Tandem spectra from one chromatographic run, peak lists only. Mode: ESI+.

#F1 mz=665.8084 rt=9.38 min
664.1039/72.3
663.7672/100.0
663.4321/88.4
663.1980/10.8
662.7417/13.1
640.0952/11.1
639.7626/10.0
625.3851/10.8
621.4189/16.4
563.3762/13.8
505.3352/18.8
498.3115/11.3
447.2925/23.6
440.2754/11.5
393.2135/14.2
389.2532/17.2
313.2007/10.9
177.1179/9.0
175.1395/20.5
133.0925/12.1
117.0971/19.8
87.0507/9.2

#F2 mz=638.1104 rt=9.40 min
635.9147/66.3
635.6602/71.8
635.4189/71.5
635.0969/34.9
634.7517/43.7
621.4209/47.3
595.3715/27.7
563.3779/47.0
537.3240/33.2
505.3337/59.9
483.3051/32.9
479.2876/29.2
447.2978/87.4
409.2728/26.6
389.2531/53.0
380.2498/33.2
331.2133/39.2
313.2014/30.7
233.1803/37.1
175.1385/83.1
157.1266/43.8
117.0971/100.0

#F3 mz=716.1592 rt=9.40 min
713.4728/82.6
713.1346/66.0
712.8038/75.9
709.4780/27.1
697.4343/23.0
695.4539/25.1
505.3271/31.2
447.2947/25.5
435.2652/27.4
419.2591/22.9
405.2501/33.3
391.2363/22.8
233.1782/40.4
177.1167/52.5
175.1388/72.7
157.1265/32.0
133.0911/84.0
117.0975/100.0
115.0819/37.0
99.0874/42.1
89.0674/38.6
87.0513/36.5

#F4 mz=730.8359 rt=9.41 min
729.0046/42.7
728.4934/83.5
728.1439/40.5
727.8151/65.1
727.4791/88.6
727.1407/48.0
667.4255/24.4
505.3389/31.5
505.3096/26.5
447.2894/30.8
433.2774/23.4
349.1893/23.5
233.1788/23.6
177.1179/52.0
175.1394/78.7
157.1272/36.3
133.0923/59.9
117.0974/100.0
115.0810/33.1
108.0932/26.1
99.0858/32.4
87.0518/33.7

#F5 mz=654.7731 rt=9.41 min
654.7717/100.0
652.7305/6.0
639.3925/7.8
621.4199/15.2
563.3757/14.6
534.3433/6.9
505.3283/17.7
476.3054/7.8
465.2729/5.4
448.2952/5.6
447.2938/22.0
418.2582/8.1
389.2527/17.4
371.2495/5.2
349.1875/9.7
331.2116/6.9
313.2030/5.5
233.1783/5.2
186.1287/5.1
175.1375/9.6
133.0950/4.9
117.0972/12.2

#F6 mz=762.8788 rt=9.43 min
738.5077/37.1
737.5050/100.0
679.4608/88.5
621.4161/64.3
563.3785/62.1
554.3747/38.4
525.3546/54.1
505.3358/82.1
496.8383/40.6
496.3328/80.5
467.3127/84.3
447.2931/81.8
438.2902/93.2
409.2725/69.7
389.2537/72.3
233.1804/65.5
186.1294/38.0
175.1387/89.1
157.1266/47.8
117.0972/88.7
115.0821/42.7
99.0871/37.7

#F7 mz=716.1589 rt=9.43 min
714.4750/29.6
713.4640/66.7
713.1336/68.6
712.8034/78.2
712.4670/59.6
697.4341/26.2
695.4562/25.0
651.4302/25.1
563.3789/27.5
549.3575/38.2
447.2927/42.0
389.2574/25.3
291.2229/31.5
177.1177/40.3
175.1387/76.6
157.1274/38.9
133.0913/86.5
117.0975/100.0
115.0825/27.6
99.0871/53.1
89.0663/45.4
87.0514/31.6

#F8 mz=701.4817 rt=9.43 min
699.9603/15.1
699.4565/40.1
699.1313/5.4
698.9533/71.4
698.7955/14.5
698.4531/100.0
698.1300/16.0
681.4446/5.7
593.3887/6.8
505.3291/5.6
447.2830/6.4
389.2496/6.7
233.1796/8.6
177.1175/5.7
175.1371/14.8
157.1284/16.0
133.0916/14.9
117.0967/23.6
115.0821/8.0
99.0869/9.8
89.0664/10.5
87.0509/6.3

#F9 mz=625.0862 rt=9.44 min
625.0837/100.0
622.4032/4.1
622.0438/3.9
621.4177/5.1
609.3831/3.3
563.3792/5.5
551.3403/3.9
548.3559/3.7
505.3332/8.1
447.2930/10.0
435.2615/4.1
432.2737/4.8
389.2549/10.2
377.2170/3.3
371.2430/4.7
319.1749/3.6
313.2007/5.1
186.1295/4.8
175.1388/6.5
133.0912/5.7
117.0966/9.2
89.0670/4.0

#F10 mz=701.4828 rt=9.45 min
699.9603/11.0
699.4562/35.7
698.9534/61.7
698.7950/6.3
698.4526/100.0
698.1226/14.5
697.4319/6.4
667.4265/6.0
621.4055/6.5
505.3337/7.2
447.2838/9.1
389.2526/7.7
233.1812/9.4
177.1188/9.7
175.1380/19.8
157.1279/8.3
133.0915/16.1
117.0973/16.9
115.0814/10.5
99.0873/11.4
89.0671/8.8
87.0507/6.9

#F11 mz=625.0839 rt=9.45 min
625.0850/100.0
622.0329/3.7
621.4211/6.3
609.3821/4.3
563.3781/5.6
549.3607/3.1
505.3341/7.5
493.3020/3.2
490.3120/3.4
461.2939/3.3
447.2935/10.3
432.2719/5.4
409.2692/3.2
403.2567/3.9
389.2535/9.2
371.2421/3.3
313.1978/4.4
233.1789/4.3
175.1376/5.6
133.0904/4.7
117.0978/8.2
99.0873/3.3

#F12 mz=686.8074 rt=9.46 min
685.2122/93.7
684.9614/71.6
684.4562/41.0
684.1207/78.8
683.7821/81.3
683.4532/100.0
681.4347/25.5
651.4254/25.0
521.3349/23.3
505.3359/23.6
477.3045/28.2
447.2898/36.7
377.2183/30.5
233.1799/32.3
177.1187/27.1
175.1377/76.6
157.1295/34.4
133.0919/48.0
117.0977/82.9
115.0818/39.3
99.0876/29.1
87.0509/41.9

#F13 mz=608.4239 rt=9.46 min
605.7313/57.5
605.4057/79.4
565.3580/33.2
563.3763/80.7
507.3130/41.1
506.3401/31.4
505.3322/62.9
447.2913/93.4
439.2817/48.8
429.2832/32.2
419.2591/32.9
410.2599/46.1
391.2311/44.7
389.2520/75.5
375.2360/41.2
333.1930/40.7
313.2019/33.6
186.1298/43.1
175.1379/76.8
117.0975/100.0
115.0812/54.2
87.0509/56.7

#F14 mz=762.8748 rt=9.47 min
737.5034/75.0
679.4636/69.9
621.4189/77.2
563.3760/65.5
554.3765/48.3
525.3516/63.8
505.3396/89.3
496.8346/51.5
496.3334/79.7
467.8118/44.9
467.3123/78.7
447.2939/83.4
438.2914/91.9
409.2681/75.6
389.2541/62.0
380.2464/52.5
233.1794/56.1
175.1380/93.3
157.1270/74.7
117.0977/100.0
115.0815/46.9
99.0873/45.2

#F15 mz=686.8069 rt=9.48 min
685.2131/100.0
684.9641/66.8
684.4410/20.9
684.1248/27.3
683.7868/77.4
683.4533/77.3
621.4186/25.3
565.3596/25.6
535.3450/20.4
505.3323/28.8
447.2903/31.7
389.2453/25.4
233.1789/29.2
177.1164/25.5
175.1375/42.7
157.1279/27.6
133.0921/52.8
117.0969/52.3
115.0816/29.6
99.0867/35.9
89.0671/30.1
87.0512/44.0

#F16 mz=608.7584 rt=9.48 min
605.4056/48.3
565.3592/45.8
563.3788/70.9
507.3128/45.8
506.3394/36.1
505.3348/72.3
449.2746/57.6
447.2933/99.7
391.2359/40.6
389.2554/100.0
381.2402/34.6
371.2427/39.2
333.1891/43.0
331.2139/43.9
313.2056/38.5
233.1792/37.5
175.1382/62.6
157.1292/35.8
133.0912/44.5
117.0967/93.1
115.0823/46.0
99.0867/46.1

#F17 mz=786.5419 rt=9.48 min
786.5419/100.0
764.8619/2.1
764.5287/2.6
764.1887/2.3
737.5034/3.5
680.4615/1.9
679.4588/5.9
622.4227/2.0
621.4218/6.3
563.3796/6.8
505.3345/8.1
448.2977/2.8
447.2943/8.8
389.2534/6.8
331.2126/3.0
313.2036/2.7
233.1797/3.7
186.1286/5.3
175.1384/6.7
157.1273/2.5
157.1096/3.1
117.0975/9.0

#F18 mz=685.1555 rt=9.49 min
683.4503/100.0
683.1924/26.0
683.1204/42.6
682.7776/54.5
679.4596/22.5
621.4203/34.4
607.4058/24.0
563.3767/25.9
505.3405/29.4
447.2917/40.9
433.2831/22.1
419.2615/21.3
389.2526/35.2
233.1779/31.4
177.1173/20.8
175.1381/63.1
157.1281/29.8
144.0820/21.3
133.0928/43.9
117.0972/71.8
115.0826/22.0
89.0669/36.8

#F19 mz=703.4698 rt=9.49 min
703.4696/100.0
679.4647/10.4
621.4185/9.7
607.3955/6.9
563.3759/11.1
549.3515/6.2
505.3340/11.7
491.3131/10.3
462.2866/8.1
447.2947/15.3
437.2377/6.5
433.2688/8.7
389.2503/12.0
359.0302/6.4
355.0733/12.9
299.0645/6.6
223.0663/6.7
177.1182/6.1
175.1367/9.8
133.0919/11.0
117.0976/17.4
99.0866/7.4

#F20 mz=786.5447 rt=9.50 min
786.5435/100.0
764.8719/2.2
738.5040/2.0
737.5032/5.2
680.4662/2.2
679.4614/6.2
621.4207/6.4
564.3816/2.0
563.3795/7.6
505.3363/7.8
448.2998/2.6
447.2959/9.4
389.2539/6.7
331.2109/2.6
313.2032/1.9
233.1787/3.7
186.1292/3.2
175.1383/6.8
157.1266/3.4
157.1101/3.4
117.0977/7.4
99.0879/1.9

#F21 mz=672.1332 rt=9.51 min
669.9330/55.3
669.4344/100.0
669.1135/51.9
668.7774/55.3
651.4303/22.7
593.3870/25.0
563.3702/25.3
505.3357/21.9
477.3044/23.1
453.2992/22.0
447.2951/27.3
389.2519/37.8
388.2483/24.2
377.2181/22.0
233.1799/25.6
177.1166/31.5
175.1385/47.5
157.1301/22.2
133.0918/38.9
117.0972/62.7
115.0830/22.2
99.0869/29.6

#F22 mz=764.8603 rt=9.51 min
764.8642/100.0
737.5037/16.2
679.4629/17.3
621.4245/12.5
583.3960/12.2
563.3774/11.8
554.3752/14.2
525.3528/19.4
505.3369/15.5
496.8353/14.2
496.3329/20.7
467.8123/11.4
467.3120/25.6
447.2932/19.1
438.7914/11.7
438.2925/25.8
409.2696/20.6
389.2528/15.7
380.2490/14.1
233.1795/14.9
175.1388/19.1
117.0971/21.3

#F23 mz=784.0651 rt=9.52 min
782.1867/18.8
781.8560/39.9
781.5195/83.9
781.1865/100.0
780.8512/94.7
764.5310/13.3
764.1942/14.7
737.5055/22.3
679.4608/30.2
622.4255/14.5
621.4219/31.2
563.3788/33.7
505.3387/37.1
448.2984/13.9
447.2955/44.9
389.2532/29.0
233.1791/21.8
186.1304/21.9
175.1383/45.4
157.1278/16.5
157.1095/16.5
117.0975/40.6

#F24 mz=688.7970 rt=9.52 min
688.7944/100.0
685.7174/7.7
685.4639/10.6
685.2125/10.9
683.4158/5.9
679.4623/8.3
621.4159/10.3
563.3776/9.1
505.3371/12.6
469.2917/4.9
447.2957/16.5
440.2699/6.2
393.2104/8.1
389.2521/11.3
177.1173/4.8
175.1382/5.7
157.1283/6.6
144.0839/4.8
133.0922/7.5
117.0975/16.4
115.0818/6.2
99.0882/6.3

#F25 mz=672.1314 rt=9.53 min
669.9341/49.7
669.4368/95.6
669.1049/65.5
668.7750/50.6
651.4262/26.2
621.4187/45.5
607.4031/23.8
563.3735/51.5
505.3316/34.4
447.2919/59.1
389.2505/52.6
349.1855/24.0
313.2010/25.2
233.1763/34.6
186.1290/28.3
177.1170/29.5
175.1390/57.8
157.1285/32.5
133.0909/53.1
117.0971/100.0
99.0865/44.5
89.0662/33.1

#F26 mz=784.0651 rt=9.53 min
782.1885/16.9
781.8533/35.2
781.5189/74.7
781.1823/100.0
780.8491/75.7
764.5270/17.2
764.1965/13.1
737.5020/20.8
679.4595/29.3
621.4191/30.4
563.3788/31.6
505.3360/41.1
447.2942/42.2
389.2533/35.3
233.1797/22.6
186.1299/23.4
175.1385/39.1
157.1268/20.4
157.1116/14.7
117.0967/41.7
115.0808/13.3
99.0873/14.1

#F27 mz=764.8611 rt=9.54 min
764.8637/100.0
737.5012/17.9
679.4608/14.9
621.4178/13.0
583.3942/11.3
554.3749/13.7
525.3530/19.9
505.3348/15.3
496.8345/13.8
496.3336/22.4
467.8139/13.1
467.3108/23.2
447.2935/17.5
438.7917/11.1
438.2915/21.0
409.7710/10.9
409.2697/19.0
389.2534/14.1
233.1788/10.7
175.1385/17.5
157.1274/12.2
117.0980/21.4

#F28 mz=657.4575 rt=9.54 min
655.1024/29.3
654.7695/69.2
654.4357/100.0
654.1044/76.7
637.4130/32.0
621.4150/34.8
563.3803/45.4
505.3342/55.3
477.3011/30.7
463.2945/27.4
447.2993/42.1
419.2635/27.6
405.2496/35.9
389.2507/41.0
177.1170/37.7
175.1391/73.7
133.0905/34.0
117.0976/81.7
115.0826/37.2
99.0874/41.7
89.0667/33.3
87.0505/29.0

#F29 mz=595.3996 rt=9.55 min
595.3990/100.0
579.3755/4.1
563.3744/7.6
521.3331/2.9
506.3423/2.9
505.3366/8.7
504.3270/4.4
475.3088/3.8
463.2895/4.1
447.2970/11.5
446.2893/5.0
417.2686/5.6
405.2492/4.4
389.2528/7.3
388.2431/3.1
371.2455/3.4
347.2113/2.9
331.2155/3.2
157.1286/3.3
117.0970/8.0
115.0816/3.3
99.0862/4.4

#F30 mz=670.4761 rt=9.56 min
668.7721/54.3
668.4381/100.0
668.1042/81.2
667.4080/22.5
644.4277/20.1
639.3950/21.7
621.4169/29.1
564.3708/13.4
563.3713/34.2
505.3325/44.6
476.3008/17.0
447.2897/44.6
418.2586/16.8
409.2634/17.2
389.2497/38.4
233.1793/17.5
175.1381/37.8
157.1265/22.9
133.0922/21.0
117.0973/52.4
115.0813/28.8
99.0874/19.3

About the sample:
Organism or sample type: Mus musculus
Acquired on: impact
Infection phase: pre
Time: day 0 post-infection
Latitude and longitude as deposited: 32.84 N, 117.26 W
Extract: 50% methanol
Method: LC-MS C18 positive ESI, maXis Impact
Treatment: Trypanosoma cruzi infection (CL+Luc)
Material: feces
Health: Chagas disease (infected)
Repository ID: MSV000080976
